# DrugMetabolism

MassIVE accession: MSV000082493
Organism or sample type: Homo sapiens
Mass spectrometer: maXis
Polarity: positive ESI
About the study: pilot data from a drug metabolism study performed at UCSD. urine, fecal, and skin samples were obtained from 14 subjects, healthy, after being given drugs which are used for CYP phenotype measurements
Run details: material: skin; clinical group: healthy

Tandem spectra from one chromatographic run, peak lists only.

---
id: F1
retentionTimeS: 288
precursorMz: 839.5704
m_z: [835.619,836.624,837.565,839.570]
I: [15,13,6,1000]

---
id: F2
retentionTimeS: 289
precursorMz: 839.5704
m_z: [835.620,836.615,837.558,839.569]
I: [19,11,10,1000]

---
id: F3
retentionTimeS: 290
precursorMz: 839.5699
m_z: [835.617,836.628,837.552,837.621,839.570]
I: [14,12,32,5,1000]

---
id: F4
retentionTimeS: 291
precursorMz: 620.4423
m_z: [540.004,617.420,620.443]
I: [19,16,1000]

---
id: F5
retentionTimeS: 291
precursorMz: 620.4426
m_z: [619.440,620.443]
I: [1000,329]

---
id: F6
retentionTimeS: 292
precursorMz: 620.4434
m_z: [619.440,620.443]
I: [1000,345]

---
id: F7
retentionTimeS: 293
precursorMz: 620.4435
m_z: [540.006,620.443]
I: [16,1000]

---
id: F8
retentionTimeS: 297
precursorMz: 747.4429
m_z: [389.170,445.233,446.236,447.239]
I: [24,1000,231,42]

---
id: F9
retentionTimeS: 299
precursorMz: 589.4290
m_z: [163.068,214.178,265.164,283.176,569.452,573.427,587.361,587.409,589.428]
I: [12,5,7,5,6,7,6,11,1000]

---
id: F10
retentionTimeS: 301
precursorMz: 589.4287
m_z: [253.196,305.243,393.350,409.346,410.350,413.378,427.354,509.401,587.408,589.428]
I: [6,7,7,45,7,8,10,15,15,1000]

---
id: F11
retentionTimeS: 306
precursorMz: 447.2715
m_z: [225.076,281.138,395.210,428.363,443.337,444.338,445.237,445.344,447.273]
I: [23,22,24,31,32,1000,89,290,217]

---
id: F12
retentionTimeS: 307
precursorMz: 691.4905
m_z: [177.111,210.117,261.120,451.270,452.265,684.271,684.485,689.435,689.476,691.491]
I: [49,37,37,128,66,37,33,58,60,1000]

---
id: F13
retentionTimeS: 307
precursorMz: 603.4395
m_z: [235.100,283.263,328.167,365.140,366.142,427.360,445.365,601.372,601.430,603.440]
I: [52,47,44,114,98,63,122,74,89,1000]

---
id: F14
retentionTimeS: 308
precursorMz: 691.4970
m_z: [355.283,365.135,366.137,451.250,689.092,689.173,689.357,689.418,689.460,691.492]
I: [41,50,34,36,34,49,34,99,40,1000]

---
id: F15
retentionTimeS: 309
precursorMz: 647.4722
m_z: [89.054,133.080,276.157,337.101,583.314,644.409,645.385,645.456,645.898,647.470]
I: [25,42,25,125,25,27,69,43,37,1000]

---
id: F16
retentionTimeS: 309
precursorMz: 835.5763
m_z: [177.109,453.803,831.496,831.652,831.829,831.993,832.486,833.528,834.024,835.575]
I: [52,50,154,97,173,87,83,209,180,1000]

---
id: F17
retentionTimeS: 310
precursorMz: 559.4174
m_z: [133.081,166.085,204.064,221.131,314.177,501.356,556.320,557.347,557.408,559.416]
I: [19,21,20,18,20,23,24,64,48,1000]

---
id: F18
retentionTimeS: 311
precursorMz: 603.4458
m_z: [80.048,102.064,133.083,221.137,313.176,365.143,600.356,601.369,601.423,603.444]
I: [31,35,55,49,59,54,32,55,46,1000]

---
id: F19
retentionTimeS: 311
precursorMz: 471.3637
m_z: [191.141,197.003,227.160,298.203,423.327,434.378,452.380,453.349,469.337,471.367]
I: [20,19,22,19,32,20,18,23,73,1000]

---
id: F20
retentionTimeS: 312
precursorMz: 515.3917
m_z: [133.080,165.093,177.109,181.063,245.145,441.319,495.333,513.302,513.352,515.389]
I: [13,12,25,13,17,18,13,33,117,1000]

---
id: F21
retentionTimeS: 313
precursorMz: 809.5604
m_z: [133.083,365.136,449.304,484.327,495.257,805.506,805.561,806.506,806.538,809.562]
I: [56,74,51,42,52,68,43,53,42,1000]

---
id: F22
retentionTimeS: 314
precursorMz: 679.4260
m_z: [283.264,337.104,365.135,676.441,677.236,677.480,679.427]
I: [31,43,92,26,63,1000,209]

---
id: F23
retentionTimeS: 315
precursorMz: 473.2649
m_z: [301.261,411.327,417.202,453.338,455.350,470.319,471.241,471.331,471.363,473.264]
I: [37,90,63,70,44,43,195,1000,766,933]

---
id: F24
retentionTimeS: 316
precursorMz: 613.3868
m_z: [89.042,89.054,133.081,177.111,197.225,283.262,284.266,611.416,611.478,613.387]
I: [33,45,132,82,52,188,74,126,66,1000]

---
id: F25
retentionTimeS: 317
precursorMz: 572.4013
m_z: [117.087,157.100,175.130,186.121,233.176,283.262,569.358,569.860,570.363,570.856]
I: [94,92,62,87,61,144,1000,922,346,62]

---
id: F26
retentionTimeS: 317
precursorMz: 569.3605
m_z: [89.054,117.085,133.082,175.129,177.111,283.265,567.325,567.381,567.436,569.359]
I: [86,66,60,99,83,153,63,76,57,1000]

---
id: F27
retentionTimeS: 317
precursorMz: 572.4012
m_z: [117.085,157.097,175.132,186.121,447.297,569.362,569.857,570.361,570.399,570.861]
I: [145,117,111,159,73,1000,496,180,94,73]

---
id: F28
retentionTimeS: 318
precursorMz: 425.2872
m_z: [95.084,111.115,115.089,133.097,180.990,237.054,265.251,395.270,409.339,425.288]
I: [16,12,12,12,14,20,15,13,26,1000]

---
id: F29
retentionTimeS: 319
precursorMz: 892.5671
m_z: [89.054,133.085,188.099,265.159,328.212,601.321,889.565,890.091,890.580,892.565]
I: [21,42,19,20,20,25,33,123,176,1000]

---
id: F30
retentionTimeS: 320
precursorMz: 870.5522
m_z: [89.052,133.083,177.111,221.135,283.259,838.055,859.552,868.076,868.580,870.553]
I: [20,34,20,20,30,22,17,138,136,1000]
